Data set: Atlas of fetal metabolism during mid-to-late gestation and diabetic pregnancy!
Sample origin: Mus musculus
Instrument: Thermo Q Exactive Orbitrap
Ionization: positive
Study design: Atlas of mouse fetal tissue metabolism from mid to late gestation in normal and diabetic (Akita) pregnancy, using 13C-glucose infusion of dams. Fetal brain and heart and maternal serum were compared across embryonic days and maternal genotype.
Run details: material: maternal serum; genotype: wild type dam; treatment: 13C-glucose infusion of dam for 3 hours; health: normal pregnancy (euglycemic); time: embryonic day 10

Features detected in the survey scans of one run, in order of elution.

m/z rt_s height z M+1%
325.2472 111 3.2e5 - -
320.2054 111 2.9e5 - -
168.1376 111 2.0e5 - -
195.1371 111 2.0e5 - -
243.2058 113 3.9e5 - -
183.1010 113 3.8e5 - -
450.1739 113 3.8e5 - -
240.1585 113 3.5e5 - -
227.1267 113 2.8e5 - -
274.2153 113 2.8e5 - -
230.1743 116 2.6e5 - -
347.2200 116 2.6e5 - -
417.1530 116 2.6e5 - -
512.3333 116 2.4e5 - -
283.2354 116 1.8e5 - -
186.1117 119 3.9e5 - -
198.1482 119 3.6e5 - -
239.1744 119 3.4e5 - -
226.1429 119 3.0e5 - -
218.1378 122 4.0e5 - -
166.1220 122 3.7e5 - -
167.1060 122 3.5e5 - -
72.0440 122 3.4e5 - -
121.1009 122 3.1e5 - -
302.1586 122 2.7e5 - -
185.1166 122 2.6e5 - -
220.1532 122 2.4e5 - -
280.3823 124 3.1e5 - -
395.3616 127 3.6e5 - -
509.2767 127 1.6e5 - -
280.1346 130 2.3e5 - -
172.1155 130 1.4e5 - -
920.7646 130 1.0e5 - -
223.1533 130 9.1e4 - -
342.3099 133 2.8e5 - -
460.2799 133 2.0e5 - -
283.4055 133 1.9e5 - -
311.3041 133 1.6e5 - -
874.7803 133 1.5e5 - -
922.7780 133 1.1e5 - -
217.1584 133 9.5e4 - -
338.2651 133 7.5e4 - -
129.0906 133 7.3e4 - -
194.1169 136 1.2e5 - -
138.0908 136 9.6e4 - -
547.3548 136 9.4e4 - -
216.1951 136 7.7e4 - -
100.0758 139 2.7e5 - -
156.1014 139 2.3e5 - -
282.3391 139 2.3e5 - -
383.3251 139 1.8e5 - -
872.7654 139 9.9e4 1 83
313.3198 142 2.9e5 - -
162.1119 142 2.1e5 - -
201.1302 142 1.9e5 - -
202.0522 142 1.6e5 - -
216.1224 142 8.3e4 - -
204.0683 142 7.1e4 - -
218.1743 145 3.8e5 - -
385.3407 145 3.4e5 1 32
192.0683 145 3.2e5 - -
132.1016 145 2.1e5 - -
86.0603 145 1.9e5 - -
201.1117 145 7.8e4 - -
332.3298 145 6.7e4 - -
323.1087 145 5.0e4 - -
247.1067 148 3.9e5 1 19
251.1017 148 1.9e5 - -
275.1414 148 7.9e4 - -
136.0211 151 7.5e4 - -
202.2108 151 5.1e4 - -
283.2254 151 5.1e4 - -
187.0958 151 5.0e4 - -
160.0963 154 3.0e5 - -
159.1123 154 1.4e5 - -
136.0389 154 1.1e5 - -
127.0499 154 1.1e5 - -
123.0198 154 7.4e4 - -
130.0859 157 1.7e5 - -
404.3255 157 1.5e5 - -
124.0966 157 1.0e5 - -
280.2074 157 7.8e4 - -
175.0474 157 6.5e4 - -
124.0521 157 6.2e4 - -
177.0654 157 4.8e4 - -
190.0492 157 4.6e4 - -
327.0067 157 4.5e4 - -
153.0146 157 4.1e4 - -
836.6047 157 3.9e4 - -
340.2944 157 3.2e4 - -
158.0807 160 1.9e5 - -
180.0648 160 1.8e5 - -
150.0578 160 1.4e5 - -
609.3426 160 1.0e5 - -
212.1279 160 9.1e4 - -
243.0966 160 6.3e4 - -
153.0862 160 5.7e4 - -
410.0957 160 5.7e4 - -
248.1687 160 4.3e4 - -
510.2801 160 3.8e4 - -
